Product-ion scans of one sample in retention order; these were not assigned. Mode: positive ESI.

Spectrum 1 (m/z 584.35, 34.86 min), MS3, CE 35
243.953 <9.92>, 339.110 <20.63>, 341.269 <11.08>, 357.422 <10.85>, 358.235 <13.12>, 453.212 <12.54>, 470.453 <11.73>, 471.217 <12.62>, 522.263 <18.33>, 539.414 <13.92>, 550.291 <25.42>, 556.523 <15.55>, 566.269 <16.05>, 567.435 <100.00>

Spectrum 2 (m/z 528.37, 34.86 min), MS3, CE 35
269.005 <6.23>, 286.266 <13.62>, 371.371 <28.25>, 381.353 <8.00>, 382.318 <10.37>, 399.361 <100.00>, 500.450 <24.49>, 510.320 <3.78>, 511.409 <19.54>

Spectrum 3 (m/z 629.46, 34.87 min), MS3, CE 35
399.328 <4.04>, 483.382 <3.31>, 500.405 <6.63>, 511.390 <20.14>, 528.429 <100.00>, 611.532 <5.08>, 612.424 <25.15>

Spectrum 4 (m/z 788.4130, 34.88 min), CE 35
399.384 <3.54>, 500.343 <5.61>, 511.324 <12.60>, 528.369 <33.47>, 629.519 <8.88>, 640.408 <11.15>, 657.469 <41.33>, 658.413 <17.19>, 675.478 <79.83>, 770.624 <17.04>, 771.495 <100.00>

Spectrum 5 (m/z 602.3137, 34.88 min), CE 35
228.080 <7.38>, 357.203 <32.89>, 375.203 <22.66>, 454.235 <8.11>, 471.233 <46.00>, 472.197 <11.10>, 539.288 <6.59>, 540.292 <9.16>, 550.379 <11.35>, 557.393 <12.71>, 567.368 <35.08>, 568.231 <27.10>, 584.487 <56.45>, 585.337 <100.00>

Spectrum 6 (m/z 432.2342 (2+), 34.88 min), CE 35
197.032 <5.48>, 334.233 <3.63>, 382.918 <100.00>, 423.259 <18.38>, 423.927 <6.14>, 649.452 <5.73>, 667.472 <30.66>, 668.481 <8.11>, 764.520 <11.76>, 765.484 <3.49>

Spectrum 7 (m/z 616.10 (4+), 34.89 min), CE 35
555.191 <22.88>, 571.900 <5.57>, 576.444 <10.05>, 579.140 <6.00>, 583.394 <100.00>, 600.319 <11.49>, 701.958 <8.30>, 739.801 <74.41>, 771.630 <5.12>, 777.496 <48.80>, 1950.161 <9.12>, 1983.582 <6.26>, 1994.279 <4.90>, 1997.346 <14.65>

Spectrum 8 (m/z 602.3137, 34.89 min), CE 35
357.131 <24.04>, 375.169 <14.17>, 454.254 <7.82>, 471.204 <34.20>, 472.294 <17.16>, 540.337 <5.76>, 550.224 <7.66>, 557.423 <6.84>, 567.449 <25.71>, 568.288 <19.14>, 569.281 <6.37>, 584.321 <38.82>, 585.282 <100.00>, 586.303 <21.25>

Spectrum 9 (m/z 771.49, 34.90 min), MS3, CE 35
241.200 <7.24>, 269.074 <7.21>, 382.248 <6.08>, 483.436 <11.41>, 511.422 <64.11>, 612.532 <13.05>, 640.351 <64.75>, 657.789 <3.59>, 658.474 <100.00>, 753.465 <10.06>

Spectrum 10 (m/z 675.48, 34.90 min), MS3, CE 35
241.104 <5.56>, 269.268 <4.43>, 382.257 <6.50>, 399.382 <10.44>, 483.313 <3.65>, 500.470 <3.68>, 511.407 <23.33>, 528.360 <50.59>, 529.468 <8.95>, 546.359 <41.16>, 657.551 <24.16>, 658.504 <100.00>

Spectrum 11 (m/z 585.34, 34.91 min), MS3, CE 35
244.094 <24.44>, 339.365 <13.61>, 341.209 <19.26>, 358.269 <13.11>, 359.141 <31.67>, 453.273 <13.72>, 454.296 <15.52>, 455.167 <13.83>, 472.322 <28.25>, 522.268 <14.16>, 540.326 <22.52>, 550.334 <45.73>, 567.170 <71.58>, 568.194 <100.00>

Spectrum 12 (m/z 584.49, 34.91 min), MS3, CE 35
228.068 <8.95>, 339.144 <41.77>, 340.162 <13.54>, 341.331 <10.44>, 357.133 <20.65>, 471.194 <15.17>, 522.245 <16.36>, 539.374 <18.13>, 549.489 <15.56>, 550.344 <31.35>, 556.363 <12.20>, 566.264 <12.48>, 567.301 <100.00>, 568.208 <17.48>

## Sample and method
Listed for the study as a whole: food metagenome, blank sample
Acquired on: LTQ-FT (Thermo Fisher Scientific)
This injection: organism: food metagenome; food: Cheeses (processed)
Data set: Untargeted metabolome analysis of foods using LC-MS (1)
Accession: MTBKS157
